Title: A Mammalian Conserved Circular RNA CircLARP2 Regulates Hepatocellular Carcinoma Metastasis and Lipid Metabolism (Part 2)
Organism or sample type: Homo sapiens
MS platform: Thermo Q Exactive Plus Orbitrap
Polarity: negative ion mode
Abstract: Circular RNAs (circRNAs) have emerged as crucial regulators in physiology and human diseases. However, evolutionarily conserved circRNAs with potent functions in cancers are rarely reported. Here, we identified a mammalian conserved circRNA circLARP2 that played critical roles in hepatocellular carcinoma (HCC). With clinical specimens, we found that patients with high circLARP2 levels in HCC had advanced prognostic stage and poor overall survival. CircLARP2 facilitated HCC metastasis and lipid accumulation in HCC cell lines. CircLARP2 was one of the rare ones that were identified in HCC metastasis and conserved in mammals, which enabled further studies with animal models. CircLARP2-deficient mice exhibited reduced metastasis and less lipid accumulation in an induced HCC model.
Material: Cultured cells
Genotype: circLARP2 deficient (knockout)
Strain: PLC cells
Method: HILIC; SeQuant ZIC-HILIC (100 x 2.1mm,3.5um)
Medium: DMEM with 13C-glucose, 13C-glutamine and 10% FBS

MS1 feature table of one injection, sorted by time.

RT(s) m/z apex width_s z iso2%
251 422.816 1.8e5 41 - -
251 456.333 1.6e5 2 1 -
251 329.155 1.6e5 2 - -
251 295.228 4.9e5 2 1 -
253 318.875 3.8e5 111 - -
253 114.934 7.5e5 7 - -
253 118.927 4.3e5 2 - -
254 182.900 3.1e5 137 - -
254 622.251 2.2e5 2 1 -
254 594.220 3.5e5 2 1 -
254 472.808 1.6e5 19 - -
255 470.348 4.6e5 2 1 -
255 118.927 4.3e5 4 - -
255 298.239 2.0e5 2 - -
256 345.109 2.5e5 2 - -
256 332.844 1.6e5 75 - -
257 484.832 2.1e5 45 - -
257 470.289 1.7e5 2 - -
257 250.887 1.7e5 87 - -
257 383.231 1.7e5 2 - -
257 380.221 4.6e5 2 1 -
258 243.953 1.9e5 45 - -
258 114.934 7.6e5 2 - -
258 118.927 4.0e5 2 - -
258 158.978 2.3e5 8 - -
259 383.241 4.1e5 2 1 -
259 278.875 2.6e5 123 - -
259 271.228 2.6e5 6 - -
260 194.924 9.0e5 157 - -
260 184.916 4.2e5 128 - -
261 118.927 3.9e5 1 - -
261 470.348 5.4e5 2 1 -
261 114.934 7.7e5 8 - -
261 158.892 2.7e5 90 - -
261 433.140 1.9e5 2 - -
262 370.166 2.1e5 2 1 -
262 479.338 1.8e5 3 - -
263 188.903 4.7e5 86 - -
263 104.929 2.5e5 153 - -
263 285.877 5.0e5 81 - -
263 148.919 5.0e5 163 - -
263 216.934 1.9e5 110 - -
264 327.200 3.2e5 2 - -
265 484.364 5.2e5 2 1 -
265 311.223 4.9e5 4 1 -
265 118.927 3.5e5 2 - -
266 271.228 2.2e5 2 - -
266 220.846 2.5e5 54 - -
266 416.845 1.8e5 69 - -
266 522.838 1.6e5 36 - -
266 158.978 2.1e5 2 - -
267 342.872 4.9e5 74 - -
267 397.894 1.6e5 3 - -
267 118.927 5.0e5 3 - -
268 374.327 3.8e5 2 1 -
268 314.270 1.8e5 2 - -
269 221.155 1.7e5 2 - -
269 313.909 3.8e5 86 - -
270 165.041 4.5e5 2 - -
270 417.286 2.8e5 3 1 -
270 271.228 2.7e5 2 - -
270 293.212 4.2e5 2 1 -
270 234.150 1.7e5 2 - -
271 482.837 4.3e5 81 - -
271 286.875 1.9e5 20 - -
271 544.822 1.8e5 44 - -
271 446.906 1.6e5 35 - -
271 102.933 4.5e5 165 - -
271 414.850 3.9e5 111 - -
271 274.885 3.8e5 110 - -
271 215.921 3.7e5 57 - -
271 454.850 1.8e5 75 - -
271 311.223 2.6e5 3 - -
272 484.364 7.4e5 2 1 -
272 523.336 4.1e5 2 1 -
272 515.309 3.9e5 2 1 14
272 525.343 3.5e5 2 1 -
272 512.299 3.3e5 2 - -
272 522.333 2.6e5 2 - -
272 521.329 2.5e5 3 - -
272 520.326 1.9e5 2 - -
272 527.350 1.8e5 3 - -
272 189.008 1.7e5 102 - -
272 456.846 1.5e5 51 - -
272 118.927 4.1e5 6 - -
273 421.260 2.5e5 2 - -
273 269.212 1.7e5 4 - -
273 590.826 1.6e5 35 - -
274 320.871 2.6e5 75 - -
274 190.900 1.6e5 58 - -
275 260.916 1.0e6 133 - -
275 242.943 5.3e5 110 - -
275 386.862 4.8e5 91 - -
275 296.890 1.7e5 37 - -
275 160.935 7.9e5 86 - -
275 118.927 3.6e5 1 - -
275 736.829 1.5e5 21 - -
275 388.858 3.3e5 111 - -
275 159.939 2.0e5 68 - -
275 514.893 1.5e5 19 - -
275 131.944 8.9e5 135 1 -
275 464.878 7.9e5 89 - -
275 532.866 5.4e5 32 1 -
275 262.912 4.0e5 124 - -
275 476.834 1.7e5 43 - -
275 471.332 1.7e5 2 - -
276 466.873 3.0e5 75 - -
276 114.934 8.1e5 10 - -
276 118.927 5.5e5 6 - -
276 102.938 3.1e5 110 - -
276 411.254 1.7e5 2 - -
276 378.241 1.6e5 2 - -
276 398.886 9.2e5 63 - -
276 160.977 1.7e5 110 - -
277 520.347 2.2e5 2 1 -
277 265.266 5.8e5 2 1 -
277 267.273 5.5e5 2 - -
277 444.333 2.9e5 2 - -
277 269.280 2.5e5 2 - -
277 498.262 1.9e5 3 - -
277 524.360 1.7e5 2 - -
277 452.360 1.5e5 2 - -
277 255.233 9.6e5 2 1 -
277 263.260 4.2e5 2 1 -
277 512.320 3.8e5 2 1 -
277 261.253 2.6e5 2 1 -
277 144.103 2.5e5 2 - -
277 522.354 2.3e5 2 - -
277 454.366 2.1e5 2 1 -
277 456.373 1.7e5 2 - -
277 323.220 1.6e5 2 - -
277 580.308 1.5e5 2 - -
278 365.231 5.3e5 2 1 -
278 433.218 2.2e5 2 - -
279 114.934 8.1e5 3 - -
279 185.911 2.8e5 90 - -
279 421.259 2.0e5 2 - -
279 321.243 1.7e5 4 - -
279 269.212 1.7e5 3 - -
280 553.365 9.9e5 2 1 -
280 550.355 8.1e5 2 - -
280 609.312 7.9e5 2 1 -
280 548.349 7.2e5 2 - -
280 547.345 6.1e5 2 - -
280 606.302 5.5e5 2 1 16
280 555.372 4.8e5 2 1 21
280 546.342 4.4e5 2 - -
280 544.335 3.9e5 2 - -
280 677.300 3.4e5 2 1 -
280 481.304 3.3e5 2 1 -
280 545.338 3.0e5 2 - -
280 253.217 2.6e5 2 - -
280 478.294 2.4e5 2 - -
280 674.289 1.9e5 2 1 -
280 627.271 1.9e5 2 - -
280 619.346 1.9e5 2 - -
280 531.296 1.6e5 2 - -
280 617.339 1.6e5 2 - -
281 512.299 5.4e5 2 1 17
281 518.319 2.8e5 2 - -
281 529.356 1.5e5 2 - -
281 521.329 7.4e5 2 - -
281 522.333 5.8e5 2 - -
281 520.326 4.2e5 2 - -
281 519.323 3.6e5 2 - -
281 583.297 2.0e5 2 - -
281 271.228 1.7e5 2 - -
281 126.930 1.7e5 40 - -
282 527.349 6.1e5 2 - -
282 158.978 2.3e5 11 - -
282 281.248 9.1e5 3 1 21
282 277.144 8.8e5 2 1 -
282 118.927 4.1e5 3 - -
282 470.348 3.0e5 2 1 -
282 401.123 2.3e5 7 - -
282 538.336 2.0e5 2 1 -
283 333.135 8.9e5 8 1 -
283 378.918 2.9e5 90 - -
284 365.073 2.1e5 8 - -
284 387.156 8.3e5 3 1 -
284 419.081 1.7e5 8 - -
284 469.110 1.7e5 9 - -
285 518.250 4.1e5 2 1 9
285 461.300 2.5e5 3 - -
285 462.303 2.5e5 2 - -
285 118.927 3.9e5 4 - -
285 463.306 2.5e5 2 - -
285 521.260 2.4e5 2 1 -
285 458.289 2.1e5 2 - -
285 465.312 1.9e5 2 - -
285 586.238 1.6e5 2 1 -
285 456.283 1.6e5 3 - -
285 612.331 3.8e5 2 1 -
285 615.341 3.0e5 2 - -
285 460.296 2.7e5 2 - -
285 253.217 1.9e5 3 - -
285 243.196 1.8e5 3 - -
286 485.348 1.7e5 2 - -
287 310.931 3.1e5 112 - -
287 411.127 2.8e5 3 - -
